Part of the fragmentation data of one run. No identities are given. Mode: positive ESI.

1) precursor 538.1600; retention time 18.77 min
strong (>30%): 149.0453 281.0518 282.0522 283.0490 299.0625 300.0630 301.0597 417.0361
medium (5-30%): 147.0661 150.0439 151.0419 167.0558 221.0850 223.0657 225.0587 239.0958 326.9672 327.9675 328.9639 341.0183 342.0190 343.0167 344.9771 345.9778 346.9751 359.0279 360.0299 361.0269 415.0363 416.0375 505.1087
weak (<5%): 222.0846 224.0651 241.0919 357.0659 401.0030

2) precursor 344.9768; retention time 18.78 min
strong (>30%): 208.2469 327.2411
medium (5-30%): 191.2240 229.1629 241.2285 243.0645 257.0989 270.8754 281.0825 289.2114 300.0489 301.1196 309.2328 314.0939 317.2814
weak (<5%): 213.0025

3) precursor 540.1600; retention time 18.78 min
strong (>30%): 149.0452 151.0420 283.0489 284.0496 285.0456 301.0596 303.0574 419.0340
medium (5-30%): 147.0660 149.0624 150.0442 167.0556 221.0861 223.0790 225.0606 281.0518 282.0523 299.0626 300.0625 302.0605 328.9644 330.9633 343.0178 344.0154 345.0130 346.9754 347.9743 348.9725 361.0284 363.0257 417.0367 418.0360 507.1083
weak (<5%): 227.0417 329.9641 362.0202

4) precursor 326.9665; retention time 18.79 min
strong (>30%): 326.9662
weak (<5%): 98.9844 311.9418

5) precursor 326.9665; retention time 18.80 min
strong (>30%): 133.0804 250.9737 267.2517 308.3737 309.1806
medium (5-30%): 81.0859 93.1176 99.1119 113.0625 121.1297 123.0775 127.1571 137.1158 142.1231 155.1996 157.0835 169.1734 175.0649 177.2290 182.1866 183.1427 190.9188 193.0787 209.1863 217.0541 221.1302 227.1603 239.2403 255.2791 269.2419 271.1525 283.2417 290.3482 291.1921 300.2599 310.0127

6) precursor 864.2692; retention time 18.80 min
strong (>30%): 237.0801 281.0522 341.0188 355.0712 359.0294
medium (5-30%): 149.0454 223.0644 225.0441 266.9996 285.0107 299.0626 326.9569 429.0912
weak (<5%): 167.0556 168.0058 221.0868 311.1006 318.1877 327.9350 361.7674 428.7364 454.1240 461.7782 516.8600 544.3958 626.7275 687.7280 746.4623 748.9357 751.6003 817.0955

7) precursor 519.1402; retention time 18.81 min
strong (>30%): 149.0452 281.0518 299.0625
medium (5-30%): 147.0663 167.0560 221.0847 280.2647 326.9669 341.0217 344.9768 359.0292 372.4558 379.7047 414.3355 415.0379 512.7346
weak (<5%): 200.9071 269.2534 512.8011

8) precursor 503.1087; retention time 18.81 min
strong (>30%): 149.0453 281.0518 299.0626 344.9774 415.0378
medium (5-30%): 147.0661 167.0558 221.0850 239.0954 326.9666 341.0187 359.0296

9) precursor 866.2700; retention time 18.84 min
strong (>30%): 355.0745 817.2238 831.2426
medium (5-30%): 356.0796 357.0373 371.1437 373.1194 429.0762 431.1287 445.1127 446.0867 447.1951 503.0762 504.1593 505.1275 521.2328 579.2200 816.3131
weak (<5%): 267.0777 281.0023 282.1555 341.0576 372.3171 430.1913 519.2390 520.1730 577.0735 578.3120 595.1514 801.3092

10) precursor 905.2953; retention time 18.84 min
strong (>30%): 683.1490 743.1496 775.6215 817.2193 887.7862
medium (5-30%): 341.2844 383.2723 398.1940 463.3254 486.5173 505.3074 523.1124 535.1971 574.4564 591.5234 598.2444 603.5600 609.1620 647.4037 661.6151 688.5776 695.5441 731.6552 760.1385 785.3672 790.8007 816.5682 820.3506 831.6603 845.7188 855.5015 859.5667 860.8962 869.4576 887.0242 888.8611

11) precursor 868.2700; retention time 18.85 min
strong (>30%): 819.2543
medium (5-30%): 355.1608 356.1594 357.1215 358.1358 359.0882 373.2469 431.1716 447.1463 505.2543 506.1787 507.2181 579.1913 581.1688 818.0701 833.2097
weak (<5%): 281.1670 283.0609 371.2043 372.2477 374.1552 430.1600 432.1631 433.2753 445.2997 446.2393 448.3162 449.2280 503.1178 504.2449 578.2241 580.2216 597.1605 802.9314 816.7601 819.8868

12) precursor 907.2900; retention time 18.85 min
strong (>30%): 355.6671 731.4254 805.6089 819.1264 888.5686 889.9621
medium (5-30%): 222.0615 233.1392 363.3055 401.2944 473.2723 503.5026 533.0270 536.8491 551.1933 604.2272 609.6569 611.8863 612.5313 622.4354 633.7421 684.2589 723.3195 745.1597 776.6465 777.5819 786.2874 791.4357 813.9500 820.1663 844.3022 846.7859 847.7739 864.0740 875.5791 891.0567

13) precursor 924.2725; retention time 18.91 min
strong (>30%): 429.0545 793.5872 839.0426 863.9623 864.7661 865.8915 888.2821 889.2811 906.6793 908.0452
medium (5-30%): 355.1435 371.1131 445.1581 477.3867 493.2503 505.1882 637.2202 650.4000 653.1368 663.4655 679.5095 735.6849 741.1869 765.3912 794.6432 836.0978 847.5322 849.6512 866.6357 874.8310 880.7057 887.1699 892.6278 905.0703 905.9839 907.4368

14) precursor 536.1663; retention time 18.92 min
strong (>30%): 149.0453 281.0518 299.0626 415.0379
medium (5-30%): 147.0661 167.0559 221.0850 223.0643 326.9668 341.0186 344.9774 359.0294
weak (<5%): 225.0434 239.0956 355.0712 503.1100

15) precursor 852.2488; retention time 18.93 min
strong (>30%): 285.0103 341.0184 355.0710
medium (5-30%): 149.0452 223.0642 225.0445 267.0002 281.0517 299.0628 359.0298 429.0871
weak (<5%): 113.8597 184.1386 209.0087 231.2744 233.9814 324.9845 506.8342 521.4246 579.3057 601.3883 635.3658 640.7556 692.5768

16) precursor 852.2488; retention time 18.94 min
strong (>30%): 355.0676 371.0807 429.0822 445.0983 519.1181
medium (5-30%): 223.1056 225.0483 267.0424 281.0506 285.0623 297.1323 299.0372 341.0370 358.9668 503.1869 593.1232
weak (<5%): 206.9815 269.0148 325.0446 371.7199 373.1235 415.1367 445.7501 577.4438 578.6340 834.5575

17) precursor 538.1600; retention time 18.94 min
strong (>30%): 149.0453 281.0518 282.0520 283.0490 299.0623 300.0627 301.0598 346.9745 417.0360
medium (5-30%): 147.0660 150.0439 151.0420 167.0559 221.0849 223.0668 224.0639 225.0578 239.0951 326.9630 328.9641 341.0177 342.0166 343.0169 344.9766 345.9773 357.0673 359.0281 360.0314 361.0266 415.0372 416.0371
weak (<5%): 148.0648 169.0522 222.0841 227.0398 419.8575

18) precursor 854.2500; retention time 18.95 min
strong (>30%): 281.0455 297.0825 341.0133 355.0270 356.1243 357.1743 371.0497 372.1289 373.1711 429.1106 431.1981 445.0811 446.1364 447.1168 520.2444 521.1436
medium (5-30%): 223.1193 224.1846 225.1046 266.9923 268.2095 269.0848 282.0385 283.0955 284.9337 298.0503 299.0911 342.1612 343.0520 359.0547 430.1749 505.1611 519.0873 595.2828 836.1573 837.6825

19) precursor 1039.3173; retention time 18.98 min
strong (>30%): 605.5459 713.3329 789.1441 795.8644 951.6318 976.2473 979.4583 995.1992 1003.0377 1008.1952 1021.0715 1021.9713 1022.8967
medium (5-30%): 279.2527 493.2223 567.3580 593.3593 655.4698 669.7579 681.5285 731.2576 772.7615 774.6706 777.5385 793.6066 815.5388 831.4930 837.4076 841.8339 845.5176 862.9808 877.1824 921.6774 935.7782 940.8971 957.5197

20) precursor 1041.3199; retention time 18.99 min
strong (>30%): 225.0030 363.1763 375.0634 449.3798 453.2729 457.2451 548.5304 564.9348 580.8631 591.9345 593.4500 594.8410 597.1819 609.9536 635.2800 658.4501 659.5255 671.4531 744.1880 787.7900 803.1360 854.7686 879.8032 897.6842 939.1592 940.0394 953.3038 977.0859 981.9396 982.9693 983.6345 994.8664 1005.3260 1022.9576 1023.7911
medium (5-30%): 732.5236

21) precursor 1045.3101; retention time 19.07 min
strong (>30%): 994.2484
medium (5-30%): 906.1334 985.1042 1010.0023 1026.8522 1029.2301
weak (<5%): 357.1122 421.0496 431.1124 483.3588 580.2433 683.4394 713.3831 741.7525 761.3890 772.2397 785.0591 832.2157 845.7461 897.2833 960.3270 967.7180 969.8663 992.2010 1000.9509 1011.2628 1027.9907

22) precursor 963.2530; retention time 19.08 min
strong (>30%): 429.1049 903.5059 944.7010 945.7122 946.6845
medium (5-30%): 231.1976 281.0427 311.3276 341.0927 355.2351 503.1974 603.3257 627.2355 655.6423 673.4268 719.4127 759.5212 775.6196 819.3483 832.5827 842.1573 874.5136 875.1470 875.8332 885.7220 891.0277 904.5515 905.7204 906.6094 918.8266 919.6498 926.2799 927.1260 928.0414 928.9944 931.4593

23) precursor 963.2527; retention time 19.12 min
strong (>30%): 743.0843 803.0112 877.0762 878.0264
medium (5-30%): 461.1199 503.3311 535.1464 536.1597 549.2710 609.0723 665.3938 669.0432 670.0667 744.0861 789.0694 803.9478 835.5875 866.7970 904.9809 905.7935 907.5767 921.1635 929.2154 934.6949 946.8079 947.7290 948.7416
weak (<5%): 311.2794 415.1463 430.1179 523.5438 567.5223 577.1281 595.0670 610.0007 845.7111

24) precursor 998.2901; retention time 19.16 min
strong (>30%): 355.1087 429.1428 445.1107 503.0797 963.2953
medium (5-30%): 281.1019 299.0602 341.1062 371.1355 519.1855 725.0869 947.2278 962.1508
weak (<5%): 223.1262 267.1373 269.0143 285.0199 324.9923 358.8712 415.1343 593.2531 651.1308 724.1158 741.2849

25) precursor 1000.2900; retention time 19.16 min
strong (>30%): 965.2658
medium (5-30%): 281.0590 299.1897 341.0097 355.1252 356.0863 371.0783 372.1724 373.1699 429.1768 430.0952 431.1018 503.1433 504.1570 505.1507 519.0320 964.0839
weak (<5%): 221.1632 251.8479 282.0845 297.1788 343.0988 357.1899 369.0463 421.2658 445.0554 446.0078 447.2845 463.0901 520.1429 539.1642 540.1368 726.5089 727.2483 949.2216 963.3001

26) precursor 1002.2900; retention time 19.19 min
strong (>30%): 431.2292 505.2072 966.8320 967.4647
medium (5-30%): 249.0153 269.0395 281.1417 301.1513 342.0565 355.2006 356.2477 357.2842 358.1447 371.1081 372.2600 373.2146 429.3351 430.2881 432.1715 433.2225 446.3276 447.1179 448.1621 503.2261 504.2208 506.2032 507.1031 671.7101 728.2778 730.2924 741.3757 918.1536 939.5068 965.9734 984.0557 984.7416

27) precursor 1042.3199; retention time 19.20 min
strong (>30%): 621.0914 896.6158 998.1319 1024.7449 1025.9330
medium (5-30%): 491.5522 495.2892 555.2667 583.4414 619.4446 651.2448 670.5663 704.5469 742.7902 759.5906 768.7679 779.6686 821.0000 829.0314 837.6872 851.7933 854.6182 882.9203 910.7789 911.5919 933.2944 945.0161 947.2402 952.2766 953.9156 957.4999 982.0291 984.7066 1005.4816 1006.9883 1022.2703

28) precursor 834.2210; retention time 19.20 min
strong (>30%): 281.0518 299.0625 355.0710
medium (5-30%): 149.0453 223.0642 225.0436 266.9998 285.0103 341.0188 359.0294 371.1024 429.0897
weak (<5%): 207.0329 221.0852 297.0831 415.0385

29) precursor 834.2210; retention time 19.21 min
strong (>30%): 355.0705 371.0832 429.0918 445.1061
medium (5-30%): 223.0293 266.9631 281.0498 284.9679 341.0177 358.9745 447.0451 503.0519 519.1113
weak (<5%): 207.0590 224.9980 268.9865 297.1472 299.0278 325.0107 816.5840 817.7185

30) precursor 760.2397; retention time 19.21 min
strong (>30%): 184.0739
medium (5-30%): 185.0775 281.0518 285.0107 299.0618 341.0182 355.0711 359.0302
weak (<5%): 123.0418 125.0004 133.0863 149.0453 221.0832 223.0652 225.0415 415.0387 417.0467 501.8720

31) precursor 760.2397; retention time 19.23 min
strong (>30%): 281.0309 355.0661 371.0828 429.0898 445.0960
medium (5-30%): 266.9961 283.0459 284.9662 298.9760 340.9799 503.1926 519.1324 742.3919 743.6664
weak (<5%): 184.0995 265.0970 297.1711 359.0392 505.1332 651.0258 699.5626

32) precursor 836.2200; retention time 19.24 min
strong (>30%): 223.0642 281.0518 285.0102 299.0623 355.0713 356.0717 357.0686
medium (5-30%): 149.0450 224.0643 225.0447 266.9997 268.9985 282.0528 283.0487 286.0112 287.0080 300.0636 301.0600 341.0190 342.0202 343.0164 359.0302 360.0293 361.0273 429.0864 431.0892
weak (<5%): 207.0326 209.0165 226.0430 227.0387 267.9991 297.0844 371.0993 372.1024 430.0911 517.8513

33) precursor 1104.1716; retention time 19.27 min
strong (>30%): 1054.1802 1070.1995
medium (5-30%): 609.6888 803.6005 818.0759 902.9741 937.2322 952.0547 966.2418 975.8505 982.0239 997.0997 998.1326 1018.0424 1023.3666 1030.9380 1040.2988 1042.8466 1044.6060 1045.6833 1046.5792 1051.8108 1053.2246 1056.0547 1060.7694 1069.5138 1074.6111 1086.5105 1087.3497 1088.1261
weak (<5%): 744.1262 820.6583 892.2553 1002.2864 1025.8716 1047.7446

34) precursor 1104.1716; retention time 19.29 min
strong (>30%): 1053.1790 1069.3040
medium (5-30%): 795.7924 965.2436 973.8082 997.2128 1018.2162 1019.3472 1022.5136 1039.2461 1044.8643 1046.0490 1068.5288 1074.4626 1085.8441 1087.0240 1093.2258
weak (<5%): 523.5018 773.5423 859.5277 861.4934 871.7321 873.6062 875.6981 897.4180 951.0592 981.1944 1000.9822 1015.7211 1030.8650 1032.7506 1043.6923 1055.2057 1069.9432 1071.2548 1087.6786

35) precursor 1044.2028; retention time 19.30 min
strong (>30%): 993.1113 1009.1795
medium (5-30%): 905.2030 919.1605 937.0860 1008.3872 1026.1707 1027.1510
weak (<5%): 920.2907 921.2137 978.9131 1011.2543

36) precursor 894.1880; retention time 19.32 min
strong (>30%): 149.0453 221.0851 534.9719 594.9390 668.9578
medium (5-30%): 147.0662 167.0558 225.0441 239.0956 281.0517 285.0109 299.0622 326.9671 344.9782 355.0719 359.0298 400.9862 418.9967 460.9531 475.0054 608.9881
weak (<5%): 207.0328 267.0018 341.0182 415.0370 652.9283 683.0132

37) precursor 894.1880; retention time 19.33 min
strong (>30%): 845.2378 859.1938 877.1439
medium (5-30%): 757.1635 861.1755
weak (<5%): 771.2176 877.9889

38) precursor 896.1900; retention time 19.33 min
strong (>30%): 149.0453 596.9372 670.9561
medium (5-30%): 147.0662 151.0415 167.0563 221.0849 222.0843 225.0437 239.0950 281.0522 299.0631 359.0280 400.9847 402.9836 460.9526 461.9543 462.9514 476.9960 534.9694 535.9739 536.9700 594.9408 595.9397 610.9915 668.9539 669.9575
weak (<5%): 223.0801 301.0561 326.9669 341.0185 344.9777 475.0030 609.9996 685.0079 737.8550

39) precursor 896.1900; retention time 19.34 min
strong (>30%): 847.1042 861.1586 879.1023
medium (5-30%): 759.0896 863.1590
weak (<5%): 859.7902 861.9596 877.6962

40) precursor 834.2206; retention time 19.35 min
strong (>30%): 281.0518 355.0711
medium (5-30%): 149.0453 223.0642 225.0435 266.9996 285.0104 299.0624 341.0186 359.0297 429.0898 657.9066
weak (<5%): 147.0661 167.0565 207.0328 209.0114 221.0839 239.0953 297.0854 371.1022 400.9872 415.0389 745.9667

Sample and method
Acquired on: LTQ Velos ETD
Run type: blank
Method: LC-MS/MS lipidomics, positive mode
Data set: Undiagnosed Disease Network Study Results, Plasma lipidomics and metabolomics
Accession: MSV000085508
